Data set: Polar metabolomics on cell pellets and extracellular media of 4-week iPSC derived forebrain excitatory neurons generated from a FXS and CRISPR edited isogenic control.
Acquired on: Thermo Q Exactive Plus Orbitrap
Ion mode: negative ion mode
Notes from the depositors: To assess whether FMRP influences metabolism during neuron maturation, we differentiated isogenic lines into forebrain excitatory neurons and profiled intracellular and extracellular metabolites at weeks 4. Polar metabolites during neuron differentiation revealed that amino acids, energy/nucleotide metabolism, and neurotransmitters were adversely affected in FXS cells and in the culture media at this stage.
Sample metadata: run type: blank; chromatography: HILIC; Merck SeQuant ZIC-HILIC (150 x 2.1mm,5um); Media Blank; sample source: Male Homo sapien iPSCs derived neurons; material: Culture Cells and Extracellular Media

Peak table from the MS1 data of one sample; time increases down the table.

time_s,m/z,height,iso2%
116,233.068,2.2e5,-
116,255.064,1.6e5,-
116,326.138,1.5e5,-
118,153.030,7.3e5,-
118,164.057,5.8e5,-
118,167.057,5.0e5,-
118,96.032,4.8e5,-
118,215.068,4.7e5,-
118,217.084,4.4e5,-
118,72.992,4.3e5,-
118,109.998,3.9e5,-
118,106.004,3.8e5,-
118,72.008,3.8e5,-
118,182.056,3.4e5,-
118,131.009,3.3e5,-
118,194.057,3.3e5,-
118,107.011,3.3e5,-
118,181.072,3.3e5,-
118,93.019,3.2e5,-
118,105.032,3.0e5,-
118,154.025,2.8e5,-
118,142.061,2.8e5,-
118,112.014,2.6e5,-
118,77.013,2.6e5,-
118,143.082,2.3e5,-
118,126.066,2.2e5,-
118,219.052,2.0e5,-
118,211.082,1.9e5,-
118,255.089,1.7e5,-
118,206.057,1.6e5,-
118,229.092,1.5e5,-
118,306.111,1.5e5,-
118,243.064,1.4e5,-
119,134.046,9.1e5,-
119,215.057,3.7e5,-
119,145.059,3.5e5,-
119,96.019,3.3e5,-
119,166.025,2.9e5,-
119,192.041,2.8e5,-
119,276.101,2.6e5,-
